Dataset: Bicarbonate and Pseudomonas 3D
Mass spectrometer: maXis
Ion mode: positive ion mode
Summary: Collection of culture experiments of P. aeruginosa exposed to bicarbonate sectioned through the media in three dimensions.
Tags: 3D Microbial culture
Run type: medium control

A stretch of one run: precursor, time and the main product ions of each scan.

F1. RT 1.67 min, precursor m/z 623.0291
168.974   327 / 206.104   292 / 245.983   298 / 289.949   374 /
329.952   269 / 331.951   257 / 353.955   275 / 393.968   263 /
415.975   228 / 417.971   403 / 436.857   315 / 443.991   362 /
455.983   461 / 470.800   234 / 475.912   234 / 540.012   999 /
557.744   350 / 560.038   345 / 566.562   257 / 588.815   263 /
589.095   263 / 623.036   718

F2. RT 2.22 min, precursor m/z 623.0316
229.885   837 / 248.979   808 / 261.046   823 / 290.937   852 /
323.166   676 / 323.220   661 / 347.929   661 / 365.152   808 /
366.228   764 / 376.212   573 / 382.060   602 / 393.965   999 /
413.977   837 / 447.978   573 / 477.983   808 / 486.888   735 /
505.855   646 / 540.021   852 / 540.056   617 / 541.124   867 /
544.059   617 / 602.021   617

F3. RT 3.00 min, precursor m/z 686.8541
173.096   153 / 243.145   162 / 281.126   139 / 286.137   999 /
286.187   167 / 287.146   141 / 304.141   143 / 430.202   136 /
440.938   139 / 472.260   190 / 504.720   153 / 506.772   172 /
509.277   150 / 531.971   150 / 544.275   136 / 564.198   148 /
584.260   155 / 592.812   167 / 594.326   172 / 650.361   143 /
677.850   169 / 686.852   468

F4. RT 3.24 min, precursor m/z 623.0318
141.053   851 / 167.079   715 / 186.118   752 / 209.074   629 /
246.123   801 / 265.964   592 / 268.127   764 / 295.205   715 /
389.184   653 / 416.696   801 / 426.934   703 / 427.000   690 /
428.694   653 / 469.188   999 / 470.153   616 / 522.173   604 /
529.032   592 / 536.243   629 / 539.285   616 / 540.007   666 /
582.393   728 / 623.038   629

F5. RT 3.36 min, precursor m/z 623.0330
124.000   727 / 127.094   662 / 211.935   630 / 212.137   619 /
239.049   619 / 256.086   847 / 328.397   662 / 331.861   608 /
342.239   651 / 342.916   575 / 358.166   641 / 377.389   999 /
381.392   934 / 396.975   608 / 416.983   554 / 432.997   586 /
441.748   792 / 456.020   597 / 457.979   641 / 464.733   879 /
477.996   966 / 480.017   684

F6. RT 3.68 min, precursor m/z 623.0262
136.079   594 / 145.059   424 / 187.115   717 / 323.874   603 /
326.182   594 / 332.966   537 / 341.254   999 / 379.175   443 /
413.169   405 / 440.946   613 / 456.109   566 / 460.782   481 /
462.512   528 / 466.861   471 / 471.757   405 / 488.736   405 /
496.789   462 / 498.252   490 / 520.185   509 / 563.443   415 /
572.315   453 / 623.026   990

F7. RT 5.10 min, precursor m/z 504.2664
126.090   91 / 155.150   88 / 181.175   86 / 228.173   98 /
256.165   91 / 288.036   85 / 295.194   85 / 303.167   101 /
305.147   91 / 332.252   100 / 338.912   81 / 358.151   100 /
365.065   76 / 398.862   96 / 400.114   81 / 406.236   113 /
406.328   91 / 411.038   90 / 440.232   83 / 486.251   112 /
487.243   98 / 504.265   999

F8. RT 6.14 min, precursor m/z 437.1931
135.053   160 / 135.081   177 / 161.073   110 / 161.119   120 /
165.068   112 / 180.170   137 / 184.076   148 / 197.095   114 /
216.915   129 / 219.137   141 / 221.110   135 / 223.008   114 /
265.089   114 / 277.928   133 / 279.138   154 / 303.122   110 /
327.252   154 / 337.219   112 / 355.185   131 / 362.225   133 /
401.021   144 / 437.189   999

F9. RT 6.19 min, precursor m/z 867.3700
437.193   39 / 453.167   999 / 453.225   26 / 454.169   249 /
455.171   103 / 455.224   22

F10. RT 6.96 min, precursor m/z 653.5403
88.037   107 / 135.081   125 / 228.937   119 / 258.203   151 /
259.146   139 / 268.815   131 / 282.279   111 / 283.948   127 /
293.210   109 / 310.122   129 / 312.915   113 / 316.158   117 /
325.185   133 / 333.210   123 / 337.198   113 / 338.265   999 /
339.269   260 / 340.276   170 / 343.189   107 / 355.150   117 /
452.204   109 / 551.201   111

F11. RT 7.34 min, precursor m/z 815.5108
80.026   102 / 86.099   120 / 135.095   98 / 164.923   87 /
184.074   999 / 185.077   118 / 204.080   89 / 216.146   139 /
265.254   90 / 317.163   102 / 363.286   92 / 363.748   98 /
369.350   100 / 390.338   89 / 425.137   113 / 465.333   87 /
499.216   87 / 546.329   92 / 551.511   112 / 577.013   93 /
586.810   95 / 815.512   202

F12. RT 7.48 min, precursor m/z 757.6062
95.085   53 / 159.930   41 / 184.074   999 / 185.077   62 /
193.007   43 / 221.193   68 / 251.006   50 / 261.027   48 /
341.308   94 / 357.193   43 / 389.231   40 / 390.298   946 /
391.302   318 / 393.222   55 / 395.239   78 / 407.183   48 /
408.206   41 / 449.380   56 / 471.283   43 / 546.348   55 /
661.644   40 / 680.121   47

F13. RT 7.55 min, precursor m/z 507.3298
170.092   98 / 182.121   91 / 205.096   140 / 214.070   75 /
227.082   90 / 229.078   95 / 235.132   84 / 255.088   86 /
263.196   77 / 278.130   80 / 291.229   87 / 297.185   80 /
304.134   86 / 353.188   72 / 367.323   220 / 371.162   90 /
396.088   87 / 399.236   73 / 402.013   86 / 421.175   75 /
487.279   73 / 507.329   999

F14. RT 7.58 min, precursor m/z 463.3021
98.914   144 / 105.066   115 / 153.040   125 / 154.994   113 /
156.080   144 / 158.150   105 / 164.922   115 / 165.112   144 /
183.048   129 / 188.977   135 / 200.096   111 / 215.179   146 /
237.109   119 / 279.195   119 / 297.145   109 / 317.180   137 /
327.225   113 / 337.216   137 / 348.742   133 / 372.252   142 /
411.288   115 / 463.303   999

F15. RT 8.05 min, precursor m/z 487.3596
135.116   163 / 164.920   159 / 182.094   116 / 187.078   178 /
198.124   143 / 209.120   112 / 225.085   118 / 227.103   112 /
247.197   106 / 289.154   92 / 313.217   94 / 316.377   114 /
317.205   108 / 321.193   100 / 323.263   102 / 333.129   127 /
336.140   100 / 357.234   112 / 371.155   110 / 374.748   106 /
442.107   98 / 487.359   999

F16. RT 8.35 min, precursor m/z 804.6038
87.044   91 / 89.062   100 / 133.085   222 / 146.986   100 /
178.116   112 / 184.075   999 / 221.139   162 / 223.156   131 /
252.264   138 / 285.274   225 / 351.236   93 / 375.026   105 /
411.115   114 / 576.369   108 / 620.604   96 / 661.597   149 /
661.659   96 / 662.609   112 / 662.623   90 / 705.511   103 /
788.576   123 / 804.608   191

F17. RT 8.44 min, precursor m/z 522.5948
148.985   121 / 163.100   117 / 165.084   141 / 166.092   121 /
184.076   138 / 187.912   110 / 204.881   117 / 223.136   158 /
225.049   136 / 246.941   121 / 248.161   108 / 264.269   147 /
267.184   119 / 270.316   115 / 351.077   106 / 382.344   132 /
383.351   106 / 401.351   104 / 439.265   123 / 455.960   104 /
502.383   117 / 522.595   999

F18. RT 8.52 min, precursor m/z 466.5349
90.063   128 / 131.994   149 / 140.069   355 / 163.106   120 /
184.074   116 / 184.958   138 / 193.192   144 / 197.051   114 /
201.149   122 / 202.049   147 / 213.051   112 / 260.001   95 /
305.182   95 / 311.275   101 / 313.278   120 / 321.147   99 /
336.199   99 / 337.165   118 / 367.220   101 / 424.335   109 /
452.310   103 / 466.536   999

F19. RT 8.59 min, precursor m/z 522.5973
101.079   110 / 107.087   68 / 124.084   73 / 136.083   70 /
137.129   86 / 164.932   83 / 172.971   69 / 184.073   84 /
193.131   66 / 196.042   81 / 199.118   76 / 253.269   135 /
263.119   69 / 264.268   107 / 274.045   79 / 306.179   76 /
326.973   84 / 327.034   76 / 339.220   68 / 365.244   76 /
519.420   71 / 522.598   999

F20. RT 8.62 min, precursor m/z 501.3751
119.094   132 / 125.000   126 / 137.138   120 / 166.099   105 /
173.083   122 / 181.127   136 / 182.994   117 / 184.076   144 /
233.176   136 / 261.114   120 / 264.271   126 / 277.193   105 /
306.172   136 / 342.747   109 / 361.220   105 / 387.296   105 /
407.271   103 / 457.398   117 / 481.945   105 / 498.474   138 /
499.473   113 / 501.373   999

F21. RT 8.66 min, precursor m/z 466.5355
99.045   83 / 120.984   101 / 127.074   78 / 137.161   109 /
179.038   91 / 184.075   77 / 196.109   101 / 201.092   100 /
209.183   92 / 215.950   80 / 220.209   81 / 261.124   89 /
271.091   100 / 315.190   108 / 317.272   81 / 351.248   100 /
405.212   92 / 420.315   83 / 435.379   86 / 436.300   80 /
445.280   95 / 466.533   999

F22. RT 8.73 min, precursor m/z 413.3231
86.099   147 / 95.089   166 / 123.077   114 / 179.140   138 /
184.072   131 / 202.991   109 / 207.135   112 / 214.993   147 /
218.029   133 / 219.211   121 / 235.208   126 / 236.014   131 /
241.163   109 / 245.074   150 / 251.898   138 / 277.223   136 /
296.005   124 / 301.143   138 / 369.202   138 / 410.466   119 /
411.471   245 / 413.320   999

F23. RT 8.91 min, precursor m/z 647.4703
80.033   80 / 135.116   67 / 153.008   71 / 155.105   56 /
159.117   62 / 221.133   56 / 228.122   59 / 250.182   58 /
264.268   128 / 307.239   67 / 312.195   66 / 318.176   64 /
321.257   73 / 336.261   65 / 345.243   66 / 349.318   74 /
350.264   65 / 354.100   56 / 365.263   90 / 374.291   63 /
473.361   57 / 647.475   999

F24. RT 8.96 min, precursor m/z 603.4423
118.089   77 / 133.085   83 / 149.133   70 / 167.082   79 /
202.035   97 / 206.983   82 / 208.000   78 / 209.094   89 /
291.147   70 / 293.223   69 / 295.908   73 / 305.245   80 /
319.256   68 / 333.256   70 / 343.265   79 / 350.161   72 /
356.156   87 / 426.236   75 / 463.281   80 / 476.340   73 /
601.428   105 / 603.442   999

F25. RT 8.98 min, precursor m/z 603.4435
149.063   99 / 188.095   89 / 215.089   94 / 219.143   95 /
243.142   112 / 261.182   91 / 273.259   81 / 283.261   101 /
291.186   107 / 293.217   104 / 293.245   85 / 301.154   84 /
321.244   114 / 324.250   91 / 324.329   101 / 333.278   89 /
351.174   78 / 376.209   78 / 391.269   81 / 439.379   84 /
509.425   81 / 603.444   999

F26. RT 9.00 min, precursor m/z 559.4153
85.060   67 / 93.074   107 / 121.100   97 / 129.094   88 /
163.070   67 / 207.029   78 / 208.098   73 / 233.027   81 /
247.166   77 / 251.122   77 / 251.248   101 / 286.002   74 /
293.200   81 / 357.070   77 / 359.051   80 / 385.229   80 /
397.375   66 / 421.318   66 / 517.327   144 / 518.354   92 /
557.478   116 / 559.413   999

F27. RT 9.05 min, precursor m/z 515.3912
120.079   56 / 123.046   66 / 124.107   60 / 140.066   72 /
158.160   66 / 167.028   56 / 180.040   62 / 181.162   59 /
184.074   67 / 191.139   58 / 192.176   60 / 193.197   66 /
199.046   59 / 205.927   60 / 257.244   58 / 259.133   57 /
270.280   56 / 291.145   65 / 378.261   61 / 472.393   59 /
513.414   60 / 515.391   999

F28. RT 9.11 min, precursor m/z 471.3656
101.067   118 / 105.066   119 / 109.098   100 / 111.043   97 /
119.096   105 / 134.106   97 / 141.081   95 / 149.131   100 /
157.015   107 / 189.001   95 / 195.136   121 / 226.082   102 /
241.261   100 / 244.200   112 / 290.168   137 / 321.325   121 /
373.284   98 / 383.227   144 / 415.354   102 / 427.312   95 /
455.031   119 / 471.370   999

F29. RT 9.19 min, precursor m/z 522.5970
124.091   44 / 140.075   37 / 169.103   40 / 203.184   45 /
214.111   46 / 220.109   40 / 270.280   37 / 270.314   97 /
276.125   39 / 282.276   39 / 299.118   36 / 304.259   38 /
313.278   60 / 321.162   41 / 323.946   37 / 381.276   37 /
422.801   36 / 457.291   43 / 478.365   38 / 503.418   37 /
520.577   45 / 522.597   999

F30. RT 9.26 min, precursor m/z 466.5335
107.085   62 / 124.998   49 / 125.080   54 / 141.072   52 /
181.001   50 / 184.071   70 / 187.112   71 / 189.118   57 /
194.126   66 / 215.254   52 / 231.149   61 / 234.114   66 /
268.303   56 / 279.893   55 / 281.078   57 / 361.193   50 /
361.314   83 / 395.305   50 / 414.204   52 / 431.377   62 /
463.307   93 / 466.533   999
